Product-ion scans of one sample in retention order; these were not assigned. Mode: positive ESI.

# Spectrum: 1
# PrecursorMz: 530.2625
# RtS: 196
# peak_mz	Relative %
120.078	52
129.103	52
173.126	53
185.125	41
188.139	38
199.177	51
201.083	56
223.115	38
229.152	47
240.157	61
263.139	100
268.142	72
273.146	45
284.125	74
285.168	57
317.670	47
415.216	47
445.245	53
469.550	39
483.441	46
504.757	50
521.242	38
//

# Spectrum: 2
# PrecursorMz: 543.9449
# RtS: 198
# peak_mz	Relative %
110.071	16
129.104	17
136.075	9
159.090	30
183.148	11
188.069	100
189.071	17
199.181	10
201.125	19
203.111	9
205.098	36
255.108	13
298.677	11
320.172	11
367.192	17
368.859	11
396.869	10
405.872	36
406.201	12
479.750	19
530.269	19
530.776	13
//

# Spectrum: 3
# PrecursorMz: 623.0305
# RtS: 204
# peak_mz	Relative %
193.924	11
214.078	11
248.983	12
254.932	11
259.119	11
279.131	12
283.169	23
292.911	12
331.947	13
351.956	12
369.188	12
391.142	12
393.968	21
472.239	11
475.986	13
477.991	28
502.014	11
540.002	81
554.248	13
558.010	51
614.265	13
623.032	100
//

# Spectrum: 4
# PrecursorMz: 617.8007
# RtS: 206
# peak_mz	Relative %
159.093	39
185.163	31
205.094	45
206.097	23
211.144	39
294.161	34
299.173	22
324.670	29
388.686	26
388.713	20
415.226	42
437.212	28
450.242	25
481.277	22
486.282	21
498.505	22
539.311	22
595.801	29
596.306	51
596.789	21
615.857	22
617.800	100
//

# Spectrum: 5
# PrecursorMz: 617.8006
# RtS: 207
# peak_mz	Relative %
185.162	65
188.066	47
211.147	40
215.134	34
243.138	36
294.166	63
361.172	31
388.690	100
410.688	56
411.182	31
415.232	65
437.219	74
438.221	43
459.222	34
480.265	31
501.782	29
516.257	48
568.291	29
585.512	32
595.798	30
596.307	34
617.792	41
//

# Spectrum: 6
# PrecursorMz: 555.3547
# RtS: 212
# peak_mz	Relative %
102.058	12
127.088	9
129.101	14
130.087	11
147.112	10
218.160	10
219.152	10
229.148	10
233.111	10
279.131	12
297.162	20
325.180	13
331.236	17
402.209	8
438.236	9
496.357	12
497.360	11
511.247	8
516.591	9
517.287	9
552.885	9
555.354	100
//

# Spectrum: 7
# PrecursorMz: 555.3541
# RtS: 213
# peak_mz	Relative %
120.080	25
129.103	11
155.115	9
215.144	12
218.156	18
219.154	10
229.156	11
258.111	10
261.152	13
292.167	14
297.152	11
325.155	9
374.233	8
377.137	9
406.184	8
447.783	9
467.990	9
468.365	10
483.566	9
496.359	11
547.334	10
555.355	100
//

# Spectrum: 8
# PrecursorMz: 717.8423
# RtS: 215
# peak_mz	Relative %
115.085	18
230.109	13
258.108	51
284.123	20
310.135	14
329.143	100
425.160	13
502.196	12
553.767	19
554.274	17
563.273	11
563.769	11
569.282	15
589.797	16
611.722	10
622.070	12
627.290	11
635.310	13
709.853	13
714.862	13
715.656	15
717.840	85
//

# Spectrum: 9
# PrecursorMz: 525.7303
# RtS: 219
# peak_mz	Relative %
87.057	15
120.085	15
129.100	74
130.066	28
158.082	13
159.098	15
187.106	17
199.085	29
229.112	18
239.082	29
253.112	14
256.110	20
260.197	33
273.135	100
274.133	14
317.222	15
360.085	15
371.223	26
389.240	14
399.170	15
497.355	14
508.697	17
//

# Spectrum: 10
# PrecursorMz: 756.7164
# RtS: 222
# peak_mz	Relative %
185.163	18
187.107	100
213.160	15
214.162	5
215.148	5
288.157	13
314.208	4
506.239	5
579.329	6
614.843	13
615.344	6
665.367	28
665.867	23
666.370	9
679.851	5
679.992	5
680.337	5
723.687	4
749.421	6
749.916	8
751.368	7
756.714	32
//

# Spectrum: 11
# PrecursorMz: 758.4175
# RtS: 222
# peak_mz	Relative %
185.164	11
187.107	100
188.112	9
213.160	10
288.155	25
289.159	5
401.229	4
558.296	5
558.806	4
614.844	8
615.343	4
656.359	3
656.855	3
665.370	13
665.869	14
666.368	6
749.415	4
749.906	5
756.718	6
758.414	16
//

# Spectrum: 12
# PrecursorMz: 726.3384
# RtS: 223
# peak_mz	Relative %
129.101	6
185.163	13
213.157	13
226.118	6
243.129	6
300.195	5
373.173	5
459.184	4
496.818	4
499.249	4
502.270	4
619.870	4
627.209	5
634.344	5
692.306	5
701.003	4
717.349	6
723.370	6
723.711	8
724.357	7
724.408	6
726.338	100
//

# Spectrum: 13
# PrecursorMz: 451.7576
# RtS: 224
# peak_mz	Relative %
86.101	3
118.087	3
173.128	100
174.130	12
185.101	3
201.122	14
237.134	9
254.160	21
255.164	4
293.157	3
302.171	4
342.702	4
351.701	13
356.207	3
373.233	4
384.202	7
401.231	16
402.233	4
449.239	4
//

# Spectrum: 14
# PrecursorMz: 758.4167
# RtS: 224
# peak_mz	Relative %
185.164	7
187.108	100
188.108	7
288.153	15
314.207	4
389.220	4
558.294	7
614.846	9
615.344	11
615.825	4
643.353	3
651.369	4
656.352	4
656.866	6
665.369	20
665.864	14
666.365	5
705.885	3
749.404	11
750.700	4
756.721	5
758.421	13
//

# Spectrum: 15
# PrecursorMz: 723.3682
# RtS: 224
# peak_mz	Relative %
185.163	100
186.171	15
213.159	91
229.154	22
267.118	12
272.170	27
300.192	27
547.175	11
617.301	9
629.330	12
646.299	20
646.646	11
652.639	12
690.011	19
710.856	15
711.018	10
713.107	9
717.036	22
717.360	13
717.695	30
718.044	10
723.369	89
//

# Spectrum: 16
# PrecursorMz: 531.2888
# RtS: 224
# peak_mz	Relative %
86.098	11
129.106	21
186.181	15
215.138	66
216.142	28
229.118	17
240.179	11
276.042	100
277.038	24
279.121	22
362.211	13
386.681	12
408.185	11
424.220	11
425.211	13
442.248	12
446.672	11
457.655	11
467.695	13
522.310	11
523.933	13
528.286	11
//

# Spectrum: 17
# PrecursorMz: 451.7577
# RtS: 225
# peak_mz	Relative %
86.097	7
173.128	100
174.130	5
185.100	7
201.123	8
205.117	6
237.135	13
254.162	22
255.163	4
293.160	5
302.171	7
351.699	13
352.200	6
373.231	8
384.204	8
401.228	16
449.239	4
//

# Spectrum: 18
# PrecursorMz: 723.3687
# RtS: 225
# peak_mz	Relative %
86.098	9
185.165	100
187.070	8
213.160	76
214.160	9
229.162	8
300.189	16
389.242	7
414.246	8
517.231	10
536.240	7
551.935	7
629.333	11
652.641	8
680.263	10
689.989	7
710.865	13
711.368	9
717.020	8
717.366	27
717.704	24
723.371	71
//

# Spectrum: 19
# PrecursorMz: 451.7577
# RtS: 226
# peak_mz	Relative %
86.097	4
118.087	3
173.128	100
174.130	7
185.101	6
201.120	8
205.119	3
237.135	10
254.160	24
279.162	3
284.156	3
302.169	12
351.701	11
352.203	4
356.209	3
373.234	7
384.201	9
401.228	13
449.235	3
//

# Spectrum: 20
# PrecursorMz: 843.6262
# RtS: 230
# peak_mz	Relative %
229.150	7
316.154	6
415.306	5
472.255	6
567.310	5
569.212	5
632.310	5
679.970	6
685.127	8
708.358	5
713.332	6
737.795	8
789.308	5
825.844	5
828.804	6
829.764	5
840.131	7
840.409	7
840.459	5
841.121	6
841.746	5
843.623	100
//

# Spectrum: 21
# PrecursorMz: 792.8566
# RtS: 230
# peak_mz	Relative %
171.105	9
229.153	100
230.129	12
230.152	13
258.138	8
274.087	8
454.193	10
492.799	8
559.224	10
559.258	8
584.232	10
584.266	8
585.307	8
586.768	8
589.667	8
628.325	11
698.246	8
723.870	11
728.836	14
741.348	8
774.342	8
790.417	20
//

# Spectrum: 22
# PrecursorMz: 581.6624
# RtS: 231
# peak_mz	Relative %
120.078	8
129.101	15
159.093	9
198.164	10
219.083	14
226.118	13
233.149	37
371.253	10
387.242	11
398.283	9
491.235	11
491.733	18
497.515	12
517.342	12
528.287	10
536.253	8
540.388	11
548.286	10
566.332	10
569.704	10
575.649	9
581.659	100
//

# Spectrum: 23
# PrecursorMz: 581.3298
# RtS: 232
# peak_mz	Relative %
86.094	18
102.054	10
129.101	37
186.121	14
215.141	16
226.119	26
233.148	42
270.191	9
386.175	12
478.294	10
496.361	13
500.244	10
515.221	11
517.333	19
537.637	10
537.958	15
547.781	14
556.784	21
557.286	10
575.650	10
579.753	14
581.329	100
//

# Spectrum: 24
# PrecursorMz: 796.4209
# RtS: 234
# peak_mz	Relative %
229.155	100
230.156	30
231.156	19
245.080	9
263.136	60
264.144	9
341.156	8
367.149	8
472.205	11
585.314	19
597.070	8
599.312	8
653.069	8
658.687	8
664.858	8
681.231	14
715.253	8
734.725	8
752.997	8
787.386	13
793.861	8
796.420	47
//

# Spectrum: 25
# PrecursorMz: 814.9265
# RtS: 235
# peak_mz	Relative %
129.099	7
147.118	7
227.171	11
229.148	11
262.142	9
342.204	7
405.685	7
508.278	7
564.406	9
604.323	8
632.319	7
655.667	9
698.204	7
738.933	7
740.388	9
741.097	8
770.609	8
774.313	10
811.810	24
812.335	14
812.814	13
814.926	100
//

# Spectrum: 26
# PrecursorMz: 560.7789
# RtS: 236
# peak_mz	Relative %
132.099	26
136.077	24
166.085	13
185.164	10
223.106	70
231.172	15
232.185	9
251.102	31
252.105	12
267.142	12
269.121	10
285.189	10
287.139	19
380.150	100
398.164	32
399.167	10
452.215	12
465.235	11
493.231	20
497.237	19
498.247	11
499.240	11
//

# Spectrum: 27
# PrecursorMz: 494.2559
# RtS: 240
# peak_mz	Relative %
86.096	23
110.071	26
136.074	25
166.063	11
167.097	13
203.143	12
207.117	10
208.070	21
225.096	100
235.120	59
240.169	19
268.164	15
301.124	10
311.180	10
353.250	14
372.169	34
410.710	23
411.213	17
424.705	71
425.205	38
443.250	11
477.562	11
//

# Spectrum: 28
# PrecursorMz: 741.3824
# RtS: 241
# peak_mz	Relative %
129.103	29
136.078	18
203.144	18
225.098	81
408.126	17
437.269	17
471.300	18
559.550	19
563.037	16
627.011	15
632.344	18
635.357	15
639.807	31
640.317	23
642.987	19
670.057	15
687.920	18
713.748	15
716.821	16
732.375	18
738.356	19
741.384	100
//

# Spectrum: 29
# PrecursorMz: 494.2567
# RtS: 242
# peak_mz	Relative %
86.096	14
110.070	41
136.075	29
155.082	21
166.063	14
167.092	16
195.087	14
197.102	19
203.140	24
207.125	16
208.072	26
225.098	100
226.098	11
235.117	27
240.170	34
268.162	19
318.146	14
372.166	23
403.228	13
410.715	15
424.703	44
425.203	14
//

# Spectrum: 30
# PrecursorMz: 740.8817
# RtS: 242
# peak_mz	Relative %
87.095	7
177.998	7
215.138	8
225.097	55
268.168	7
302.094	6
372.170	13
470.290	10
501.206	12
600.799	7
614.293	9
615.316	8
639.812	9
640.305	6
691.342	10
696.360	6
699.344	7
711.637	8
719.678	6
723.294	8
737.741	8
740.881	100
//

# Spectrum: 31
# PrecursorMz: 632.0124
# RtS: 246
# peak_mz	Relative %
86.096	13
129.103	20
147.112	27
173.131	16
187.075	12
201.121	12
215.148	11
256.167	11
348.996	11
429.123	13
430.211	11
502.203	12
529.373	21
532.324	13
541.966	15
554.289	16
562.357	14
612.873	11
613.350	12
629.833	12
630.280	12
632.009	100
//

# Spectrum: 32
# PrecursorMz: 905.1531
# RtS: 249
# peak_mz	Relative %
147.075	31
234.108	100
235.110	15
351.205	14
430.236	52
614.842	64
615.831	25
665.361	54
665.865	39
666.368	17
692.374	24
692.871	46
701.343	31
743.891	19
749.414	20
749.889	13
792.923	16
822.131	15
829.437	26
830.432	17
840.455	14
905.156	42
//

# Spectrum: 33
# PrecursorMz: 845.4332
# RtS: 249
# peak_mz	Relative %
191.117	10
229.148	9
415.256	27
416.253	10
562.319	15
639.385	9
687.318	9
692.727	9
705.288	15
707.888	10
714.910	10
730.351	14
761.909	9
777.887	9
787.391	9
789.043	9
793.755	8
794.589	11
837.424	9
843.103	10
843.817	9
845.436	100
//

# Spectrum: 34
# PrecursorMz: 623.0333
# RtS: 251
# peak_mz	Relative %
201.118	15
228.141	11
243.142	10
244.092	10
291.944	12
306.950	12
331.946	19
393.969	25
446.703	10
456.010	17
458.993	10
475.985	13
477.992	34
488.930	10
505.780	10
540.004	61
541.005	16
543.541	11
558.013	24
559.028	11
559.732	10
623.030	100
//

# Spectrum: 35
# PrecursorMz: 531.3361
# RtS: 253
# peak_mz	Relative %
86.096	15
129.100	16
142.126	12
156.075	13
157.097	14
169.140	15
171.111	21
187.143	100
215.136	27
216.137	10
227.183	15
233.147	17
254.151	10
286.143	11
302.171	10
334.824	11
356.124	10
382.238	11
490.287	10
499.319	11
513.473	12
515.263	10
//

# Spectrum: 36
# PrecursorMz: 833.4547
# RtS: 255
# peak_mz	Relative %
215.137	100
231.175	18
351.200	19
486.245	23
558.289	39
558.800	29
584.817	39
585.320	36
585.818	41
591.822	21
614.838	52
615.344	46
643.366	28
665.373	61
665.868	58
714.397	21
714.430	23
715.417	22
800.437	38
801.450	25
831.435	28
831.480	44
//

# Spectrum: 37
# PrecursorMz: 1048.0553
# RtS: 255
# peak_mz	Relative %
116.069	8
129.051	10
279.132	100
280.139	10
282.190	8
447.226	9
474.257	7
511.892	10
662.380	8
828.850	7
835.448	8
837.450	7
842.797	8
871.811	7
912.985	8
996.792	7
1003.000	9
1015.538	8
1028.197	9
1028.287	8
1046.511	10
1048.065	15
//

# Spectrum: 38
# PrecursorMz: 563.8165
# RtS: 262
# peak_mz	Relative %
86.097	30
110.074	28
120.085	53
143.116	34
173.129	92
182.099	25
201.120	30
226.127	40
254.239	25
255.142	28
279.159	28
284.159	74
294.154	27
312.159	100
342.684	31
351.696	61
352.198	39
379.225	48
407.219	53
431.228	28
444.100	33
559.316	28
//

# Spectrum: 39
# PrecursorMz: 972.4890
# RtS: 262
# peak_mz	Relative %
120.077	7
355.233	6
360.118	6
388.094	15
438.230	7
456.221	7
501.186	22
502.184	11
572.217	58
573.218	12
643.255	100
644.265	22
715.384	6
756.344	48
757.345	39
841.930	7
855.405	29
856.402	15
864.979	6
926.941	7
940.516	7
941.013	6
//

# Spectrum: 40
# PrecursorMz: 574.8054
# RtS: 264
# peak_mz	Relative %
201.117	17
203.122	8
282.145	8
284.136	7
294.141	8
305.678	7
307.874	7
313.158	7
351.701	8
399.238	11
407.228	8
460.192	8
460.891	11
464.759	7
471.220	7
525.267	18
525.789	8
532.335	8
559.798	10
560.277	9
573.280	9
574.811	100
//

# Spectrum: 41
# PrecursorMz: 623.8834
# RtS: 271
# peak_mz	Relative %
185.089	4
187.147	11
622.028	100
//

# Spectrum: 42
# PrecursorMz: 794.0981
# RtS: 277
# peak_mz	Relative %
86.097	57
86.118	24
136.071	52
233.145	25
407.737	100
408.246	40
408.737	31
489.271	51
489.774	72
588.787	42
589.301	48
601.857	23
605.548	42
606.555	22
645.341	41
645.842	63
701.876	52
702.385	75
702.875	67
783.417	45
783.908	42
784.411	52
//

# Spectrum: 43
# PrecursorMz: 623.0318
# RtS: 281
# peak_mz	Relative %
122.995	12
129.104	11
182.132	12
185.134	12
186.967	11
200.068	10
237.114	11
329.962	11
331.954	13
351.958	10
406.671	11
415.966	20
452.892	10
455.985	21
477.992	59
478.975	15
522.311	14
540.001	84
541.006	11
558.004	24
573.191	15
623.033	100
//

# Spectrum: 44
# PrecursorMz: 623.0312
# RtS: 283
# peak_mz	Relative %
199.162	14
235.117	12
246.950	14
290.931	13
303.956	13
314.862	13
327.956	13
350.110	14
382.909	12
393.964	22
393.996	13
415.974	30
428.680	16
455.982	13
456.016	15
463.697	15
475.993	28
477.990	60
478.985	12
540.005	90
558.016	41
623.033	100
//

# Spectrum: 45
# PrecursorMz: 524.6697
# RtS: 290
# peak_mz	Relative %
102.055	13
106.062	13
129.105	12
148.075	8
150.053	8
160.041	100
173.066	8
191.078	9
232.974	8
234.884	9
265.126	9
306.123	9
333.091	43
350.117	19
381.152	15
385.405	12
431.439	9
438.131	9
441.051	9
466.950	10
483.162	13
522.444	8
//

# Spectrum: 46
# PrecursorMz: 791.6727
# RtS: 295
# peak_mz	Relative %
121.068	7
213.166	7
268.271	7
580.029	7
603.531	17
604.535	16
604.811	7
605.546	100
606.548	24
643.835	7
649.694	7
688.158	8
700.377	6
744.389	9
761.940	7
780.404	11
782.177	7
785.601	8
789.068	12
789.403	15
790.080	20
791.674	21
//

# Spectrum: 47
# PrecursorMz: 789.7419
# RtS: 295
# peak_mz	Relative %
217.141	10
229.049	10
336.181	9
531.276	9
603.540	34
604.539	13
605.554	100
605.603	16
606.552	42
607.589	8
614.820	10
644.003	8
662.353	10
663.356	10
664.034	10
708.382	9
743.104	11
744.039	10
754.058	11
759.704	9
761.395	10
783.425	14
//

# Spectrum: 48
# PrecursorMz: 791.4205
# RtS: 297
# peak_mz	Relative %
184.069	13
221.115	12
241.073	8
373.184	8
429.216	8
506.282	8
602.675	7
603.531	21
604.537	12
605.550	100
606.549	31
644.300	9
646.617	8
663.705	13
664.709	8
692.074	7
701.066	9
761.676	7
763.898	9
786.392	7
789.749	16
791.417	59
//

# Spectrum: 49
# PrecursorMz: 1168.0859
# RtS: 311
# peak_mz	Relative %
402.177	4
472.243	4
716.068	6
943.973	4
953.064	5
965.405	6
984.788	4
1002.238	4
1004.402	5
1038.811	3
1038.880	4
1046.516	4
1074.513	4
1112.584	4
1127.371	5
1129.798	4
1137.906	5
1160.814	3
1168.091	100
//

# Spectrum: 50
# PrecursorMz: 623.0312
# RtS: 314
# peak_mz	Relative %
110.073	8
125.991	9
129.113	12
160.084	7
245.939	12
300.947	8
309.009	8
309.379	7
318.167	7
393.971	30
394.971	9
395.965	10
414.972	8
416.697	9
419.000	8
455.987	14
477.980	12
480.721	11
501.773	8
540.005	61
558.009	25
623.029	100
//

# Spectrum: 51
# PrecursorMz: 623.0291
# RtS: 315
# peak_mz	Relative %
86.096	7
98.985	7
146.966	7
253.105	8
297.148	9
301.190	6
337.792	7
352.791	8
378.455	8
413.978	9
414.966	7
475.986	14
485.136	8
504.143	11
509.791	6
526.954	6
539.996	44
540.039	10
541.005	14
558.018	11
606.959	8
623.032	100
//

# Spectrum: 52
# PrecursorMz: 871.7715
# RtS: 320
# peak_mz	Relative %
127.082	9
127.136	8
143.119	9
144.086	8
157.077	9
175.087	16
209.117	8
245.079	9
260.110	21
345.197	34
373.190	12
374.191	13
444.743	10
574.286	10
601.242	8
802.249	9
804.766	13
853.354	9
866.767	11
868.432	8
869.936	8
871.760	100
//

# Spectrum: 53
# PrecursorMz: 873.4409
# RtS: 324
# peak_mz	Relative %
127.082	11
184.071	9
246.088	14
260.105	28
345.195	9
373.195	39
391.148	11
433.187	9
439.287	11
504.226	11
506.215	12
577.212	10
611.522	8
648.760	11
748.420	9
794.211	8
832.914	9
853.917	9
855.419	9
869.209	8
871.431	74
871.769	100
//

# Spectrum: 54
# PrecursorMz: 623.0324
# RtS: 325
# peak_mz	Relative %
139.051	14
165.034	13
182.970	15
183.958	14
185.130	14
241.077	13
243.941	21
250.933	14
287.950	14
343.169	15
402.850	15
415.971	20
446.886	16
455.984	22
475.985	15
477.989	44
498.658	15
501.543	20
525.733	14
540.005	100
558.016	27
623.027	94
//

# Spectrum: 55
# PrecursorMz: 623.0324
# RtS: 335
# peak_mz	Relative %
86.096	13
141.085	13
173.092	20
186.973	14
296.883	15
351.956	23
360.193	12
393.968	20
415.969	13
432.311	15
456.006	24
475.995	21
477.996	35
490.804	15
496.001	12
540.007	100
541.273	19
551.568	13
557.386	12
558.019	17
621.430	16
623.025	83
//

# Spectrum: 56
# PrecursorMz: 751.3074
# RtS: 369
# peak_mz	Relative %
105.090	5
120.078	5
123.115	5
136.077	11
137.132	6
145.102	6
155.115	5
184.070	23
200.107	4
226.083	4
249.156	7
307.302	7
337.106	12
339.285	7
358.235	5
361.273	23
385.280	5
392.284	5
437.192	100
438.195	34
679.054	6
711.509	5
//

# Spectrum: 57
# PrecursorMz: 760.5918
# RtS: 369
# peak_mz	Relative %
81.071	5
101.071	5
184.074	100
185.074	6
186.075	4
188.063	6
199.102	5
204.145	5
214.121	5
242.146	4
274.088	9
288.931	4
292.097	5
337.278	6
372.224	5
424.708	5
445.180	12
469.193	4
538.730	4
577.515	17
621.376	4
686.326	5
//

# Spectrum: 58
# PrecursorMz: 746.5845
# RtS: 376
# peak_mz	Relative %
91.055	6
120.987	7
146.981	6
157.083	6
184.072	100
197.091	8
197.138	9
223.150	7
265.977	7
337.101	16
423.171	6
437.212	12
504.283	6
506.277	6
602.531	7
605.556	28
606.561	14
607.861	6
609.526	6
622.867	6
659.205	6
671.417	9
//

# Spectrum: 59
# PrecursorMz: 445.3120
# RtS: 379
# peak_mz	Relative %
121.104	9
161.991	6
180.911	6
190.969	7
203.100	8
210.971	7
213.039	8
215.024	11
241.197	6
255.096	6
270.127	7
279.155	5
285.061	10
351.019	7
367.963	6
385.160	7
389.089	5
405.374	6
406.958	5
415.029	6
443.111	6
445.309	100
//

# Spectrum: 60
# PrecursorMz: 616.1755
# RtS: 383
# peak_mz	Relative %
105.037	3
237.117	3
241.176	3
269.121	3
293.075	3
305.209	5
367.363	3
427.227	3
452.849	3
502.490	3
521.211	3
543.145	3
555.176	5
557.160	33
557.283	5
558.166	12
559.169	3
559.522	4
560.147	3
590.138	4
614.180	14
616.177	100
//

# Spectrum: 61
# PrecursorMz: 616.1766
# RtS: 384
# peak_mz	Relative %
112.054	3
122.105	3
123.083	3
138.052	3
209.061	3
223.114	3
266.244	3
281.095	3
285.131	3
305.239	3
409.141	3
433.721	3
489.130	3
498.150	7
543.147	4
557.163	52
558.173	14
558.229	4
559.173	4
601.164	3
614.167	6
616.176	100
//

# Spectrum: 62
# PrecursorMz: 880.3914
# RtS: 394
# peak_mz	Relative %
135.161	7
184.082	6
190.041	6
228.132	7
267.204	7
318.229	10
376.069	11
383.226	9
384.225	9
581.400	8
601.518	7
603.533	21
604.534	16
605.561	14
605.603	7
714.911	7
748.916	7
791.473	6
820.379	7
868.989	7
878.722	6
880.393	100
//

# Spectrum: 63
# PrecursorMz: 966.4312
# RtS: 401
# peak_mz	Relative %
86.099	8
184.069	5
306.143	5
325.166	5
366.297	6
405.272	5
413.198	5
518.330	6
553.665	5
589.677	8
624.578	6
639.328	7
715.677	7
729.348	6
748.483	7
772.793	6
814.164	6
852.508	5
882.160	5
905.929	5
906.430	7
966.429	100
//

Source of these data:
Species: Homo sapiens
Instrument: maXis
Study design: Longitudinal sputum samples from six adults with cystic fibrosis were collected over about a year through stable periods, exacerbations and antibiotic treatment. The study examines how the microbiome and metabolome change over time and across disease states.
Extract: ethyl acetate and methanol
Clinical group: cystic fibrosis
Material: sputum
Method: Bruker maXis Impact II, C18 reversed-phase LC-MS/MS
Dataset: Longitudinal CF Sputum Samples
Keywords: Cystic Fibrosis
